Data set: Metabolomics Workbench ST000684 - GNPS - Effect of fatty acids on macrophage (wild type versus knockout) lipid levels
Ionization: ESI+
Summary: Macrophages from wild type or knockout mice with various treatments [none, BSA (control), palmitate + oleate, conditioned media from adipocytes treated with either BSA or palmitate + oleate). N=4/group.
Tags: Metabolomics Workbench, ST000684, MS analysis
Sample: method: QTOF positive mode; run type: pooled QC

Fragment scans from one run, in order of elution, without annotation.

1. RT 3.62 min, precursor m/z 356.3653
57.072 (2)  59.063 (23)  83.085 (2)  88.113 (3)  97.100 (2)  139.108 (2)  161.093 (3)  199.060 (2)  227.130 (1)  249.180 (4)  279.270 (2)  296.290 (1)  298.315 (7)  304.308 (4)  321.283 (4)  321.314 (2)  322.321 (11)  324.285 (2)  338.350 (2)  339.274 (5)  339.293 (5)  339.343 (100)

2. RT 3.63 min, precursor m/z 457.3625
59.062 (7)  88.112 (2)  155.031 (8)  173.043 (13)  285.167 (14)  289.101 (5)  323.223 (26)  337.245 (5)  345.161 (10)  356.237 (2)  390.356 (3)  397.293 (100)  401.223 (31)  407.345 (3)  408.351 (2)  415.302 (3)  416.282 (4)  423.246 (3)  440.260 (3)  440.284 (2)  440.365 (5)  440.401 (2)

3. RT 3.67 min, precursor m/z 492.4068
60.083 (2)  101.107 (3)  102.128 (100)  149.022 (3)  251.046 (5)  307.110 (7)  363.173 (16)  391.284 (4)  411.095 (2)  419.236 (11)  457.347 (1)  475.300 (26)  492.404 (73)

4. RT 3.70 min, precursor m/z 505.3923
89.061 (6)  115.087 (1)  124.082 (1)  133.084 (6)  149.022 (2)  177.111 (7)  199.124 (3)  221.137 (3)  243.142 (1)  265.162 (3)  341.329 (2)  362.224 (6)  370.728 (4)  447.372 (1)  459.287 (3)  488.362 (3)  488.871 (1)  496.873 (34)  497.362 (6)  497.383 (7)  503.314 (4)  505.389 (100)

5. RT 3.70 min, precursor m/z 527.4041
59.065 (1)  71.087 (1)  89.061 (4)  133.085 (5)  177.111 (2)  199.117 (1)  221.136 (2)  341.334 (1)  384.230 (2)  385.366 (1)  414.262 (2)  441.281 (2)  491.440 (2)  509.426 (2)  510.226 (1)  510.385 (2)  510.406 (1)  510.460 (1)  510.873 (2)  518.888 (28)  519.396 (8)  527.404 (100)

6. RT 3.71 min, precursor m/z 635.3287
59.063 (2)  163.110 (3)  215.144 (1)  219.174 (4)  223.049 (1)  241.189 (1)  241.203 (1)  271.202 (2)  279.118 (1)  355.212 (1)  361.098 (4)  411.067 (1)  413.278 (1)  417.171 (1)  467.131 (6)  523.198 (17)  573.208 (1)  575.217 (1)  575.407 (1)  579.265 (26)  618.500 (1)  635.325 (100)

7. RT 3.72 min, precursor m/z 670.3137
279.161 (1)  280.180 (1)  392.316 (4)  409.094 (2)  413.281 (2)  485.072 (2)  485.106 (2)  525.474 (1)  541.154 (11)  597.217 (21)  597.309 (2)  599.502 (1)  653.281 (100)  653.363 (11)  653.508 (4)  670.308 (27)

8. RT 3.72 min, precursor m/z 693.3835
59.062 (3)  301.141 (7)  302.144 (8)  303.143 (7)  358.299 (1)  413.265 (12)  414.269 (24)  415.275 (19)  533.259 (1)  563.202 (1)  569.805 (1)  578.505 (2)  633.199 (1)  633.432 (1)  676.340 (2)  693.385 (100)

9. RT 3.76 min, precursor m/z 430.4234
88.113 (10)  135.116 (5)  149.132 (5)  163.147 (5)  225.222 (6)  253.221 (4)  261.256 (4)  281.244 (5)  297.281 (4)  311.292 (12)  335.328 (4)  349.316 (7)  359.366 (14)  363.324 (9)  377.376 (42)  381.324 (8)  381.343 (6)  395.354 (62)  395.388 (100)  413.311 (6)  413.365 (64)  430.426 (8)

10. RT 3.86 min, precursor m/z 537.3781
129.054 (10)  239.232 (23)  385.293 (87)  403.304 (100)  429.364 (28)  442.117 (9)  447.377 (21)  477.162 (15)  477.277 (16)  477.327 (17)  477.368 (16)  493.145 (10)  496.297 (41)  501.420 (14)  504.098 (10)  505.426 (14)  519.398 (11)  519.445 (15)  520.361 (9)  520.406 (12)  520.446 (20)  520.468 (14)

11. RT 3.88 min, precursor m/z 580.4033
119.085 (34)  133.065 (2)  184.072 (12)  293.212 (2)  301.142 (68)  302.144 (64)  402.348 (2)  413.269 (2)  413.284 (2)  417.346 (2)  425.269 (2)  429.307 (6)  443.286 (7)  520.239 (2)  526.460 (2)  526.487 (2)  544.472 (4)  545.407 (2)  561.562 (2)  562.488 (15)  563.371 (100)  563.461 (3)

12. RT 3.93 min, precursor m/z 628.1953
207.032 (7)  223.064 (23)  266.999 (19)  281.051 (19)  297.083 (8)  341.020 (16)  350.345 (5)  355.070 (88)  355.209 (4)  371.102 (100)  389.113 (3)  429.089 (15)  439.343 (2)  445.121 (28)  453.357 (10)  481.397 (3)  593.149 (9)  593.486 (2)  611.167 (7)  611.303 (7)  611.434 (3)  628.195 (79)

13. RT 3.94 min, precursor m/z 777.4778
179.107 (5)  184.069 (23)  219.174 (35)  386.345 (5)  524.260 (5)  524.294 (5)  591.377 (5)  592.357 (5)  597.435 (5)  648.319 (16)  648.341 (7)  648.361 (5)  704.373 (14)  717.377 (21)  717.424 (5)  719.384 (5)  742.471 (14)  758.564 (6)  759.562 (76)  759.614 (5)  760.442 (5)  777.486 (100)

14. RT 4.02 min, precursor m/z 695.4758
59.062 (1)  163.113 (2)  203.145 (2)  219.174 (89)  224.104 (2)  242.115 (7)  404.213 (2)  415.276 (1)  416.279 (1)  460.286 (4)  580.539 (42)  622.380 (4)  622.408 (1)  635.371 (1)  635.408 (1)  639.386 (1)  677.458 (1)  678.452 (46)  695.477 (100)

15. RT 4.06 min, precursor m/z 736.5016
59.061 (1)  59.065 (1)  149.021 (1)  177.117 (1)  184.075 (1)  279.153 (2)  327.087 (2)  329.004 (1)  345.130 (2)  346.319 (2)  391.270 (2)  397.299 (1)  398.293 (4)  413.242 (1)  413.268 (17)  612.879 (2)  618.203 (2)  674.764 (1)  676.354 (1)  701.606 (2)  718.410 (1)  736.508 (100)

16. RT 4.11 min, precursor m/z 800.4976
59.062 (3)  149.023 (8)  150.026 (3)  167.033 (3)  168.037 (1)  184.073 (19)  279.160 (2)  280.160 (2)  391.284 (19)  392.288 (35)  393.291 (17)  409.322 (3)  410.322 (2)  413.263 (3)  414.272 (3)  782.569 (100)  783.568 (1)  800.501 (97)

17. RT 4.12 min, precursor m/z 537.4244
59.063 (100)  337.208 (14)  477.317 (30)  479.223 (15)  496.301 (50)  519.459 (59)  520.402 (33)  520.437 (20)

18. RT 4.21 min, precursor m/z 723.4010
59.063 (6)  219.174 (3)  351.256 (1)  603.413 (1)  619.418 (1)  641.265 (1)  663.319 (1)  663.424 (1)  663.560 (1)  664.495 (1)  705.479 (2)  706.480 (3)  721.089 (1)  723.403 (100)

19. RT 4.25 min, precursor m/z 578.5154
279.233 (5)  280.233 (5)  281.239 (3)  293.250 (3)  301.141 (9)  307.264 (3)  335.296 (3)  377.350 (2)  405.375 (2)  417.358 (2)  419.394 (2)  431.382 (2)  435.330 (2)  445.370 (3)  449.362 (3)  525.446 (3)  525.474 (6)  543.429 (2)  543.481 (32)  560.470 (4)  561.487 (100)  578.510 (67)

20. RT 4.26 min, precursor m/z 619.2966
59.063 (1)  117.012 (2)  305.086 (1)  339.255 (2)  361.172 (1)  417.212 (1)  489.362 (1)  533.221 (1)  563.216 (1)  563.240 (4)  584.473 (1)  589.280 (11)  602.275 (1)  602.504 (1)  619.294 (100)

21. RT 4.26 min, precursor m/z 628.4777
59.062 (1)  119.087 (2)  133.067 (1)  177.090 (15)  327.178 (2)  350.344 (8)  355.068 (3)  355.214 (5)  415.219 (3)  415.245 (2)  425.327 (2)  439.337 (3)  453.356 (8)  477.359 (1)  481.392 (6)  543.470 (2)  575.471 (2)  593.464 (2)  611.374 (3)  611.431 (24)  611.499 (1)  628.481 (100)

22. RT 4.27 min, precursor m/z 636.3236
533.214 (1)  563.229 (3)  589.280 (10)  619.293 (100)  636.321 (13)

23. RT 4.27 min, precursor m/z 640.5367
59.065 (2)  177.105 (2)  177.119 (1)  250.179 (4)  250.195 (1)  301.145 (2)  302.142 (2)  303.152 (2)  327.250 (1)  447.416 (20)  578.193 (1)  581.347 (1)  587.392 (1)  595.333 (2)  604.395 (1)  604.435 (3)  605.447 (1)  605.479 (4)  623.297 (2)  623.451 (5)  623.506 (21)  640.537 (100)

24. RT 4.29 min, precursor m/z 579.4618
279.228 (1)  301.140 (97)  525.493 (1)  526.458 (2)  543.477 (8)  544.475 (5)  561.454 (1)  561.492 (6)  562.491 (17)  577.626 (1)  579.457 (100)

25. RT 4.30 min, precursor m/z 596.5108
89.061 (1)  119.087 (1)  133.084 (3)  177.113 (2)  263.242 (1)  318.145 (1)  327.199 (4)  341.351 (1)  419.359 (1)  497.471 (1)  505.396 (1)  515.484 (7)  525.452 (1)  525.476 (3)  533.480 (1)  535.458 (1)  543.475 (20)  561.484 (35)  578.471 (2)  579.397 (5)  579.488 (52)  596.510 (100)

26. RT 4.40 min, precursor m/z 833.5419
184.071 (4)  219.175 (9)  413.265 (5)  441.305 (3)  442.307 (3)  486.222 (2)  496.287 (3)  542.293 (5)  686.391 (4)  704.395 (21)  742.443 (3)  757.550 (6)  760.454 (8)  775.550 (5)  775.587 (6)  801.599 (3)  802.429 (2)  815.538 (3)  816.503 (6)  816.524 (6)  816.555 (3)  833.550 (100)

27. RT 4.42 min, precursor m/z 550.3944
137.099 (1)  157.120 (1)  165.090 (83)  173.131 (1)  179.106 (2)  205.124 (2)  317.107 (3)  347.286 (1)  378.133 (1)  403.332 (1)  429.373 (36)  432.419 (4)  469.377 (2)  490.256 (10)  490.289 (1)  497.378 (1)  497.415 (2)  497.445 (5)  515.449 (7)  532.375 (2)  533.458 (18)  550.396 (100)

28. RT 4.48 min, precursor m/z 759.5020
139.120 (5)  177.129 (15)  184.072 (24)  219.174 (100)  266.978 (44)  360.319 (11)  369.300 (23)  369.428 (7)  422.333 (13)  429.398 (6)  639.391 (6)  657.139 (7)  697.366 (7)  699.266 (12)  699.373 (7)  701.423 (13)  701.438 (8)  724.517 (10)  741.511 (30)  741.550 (19)  741.568 (14)  742.470 (28)

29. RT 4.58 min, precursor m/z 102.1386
57.073 (2)  58.067 (2)  59.902 (1)  60.047 (100)  60.083 (37)  74.097 (2)  84.081 (2)

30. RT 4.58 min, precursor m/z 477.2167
57.072 (2)  59.063 (2)  147.020 (2)  147.115 (2)  159.080 (3)  193.042 (3)  205.040 (2)  213.162 (4)  215.143 (12)  223.051 (17)  241.063 (2)  243.174 (5)  271.205 (21)  279.115 (30)  281.130 (2)  287.021 (1)  297.122 (2)  305.033 (17)  335.177 (61)  361.095 (41)  417.159 (100)  477.218 (8)
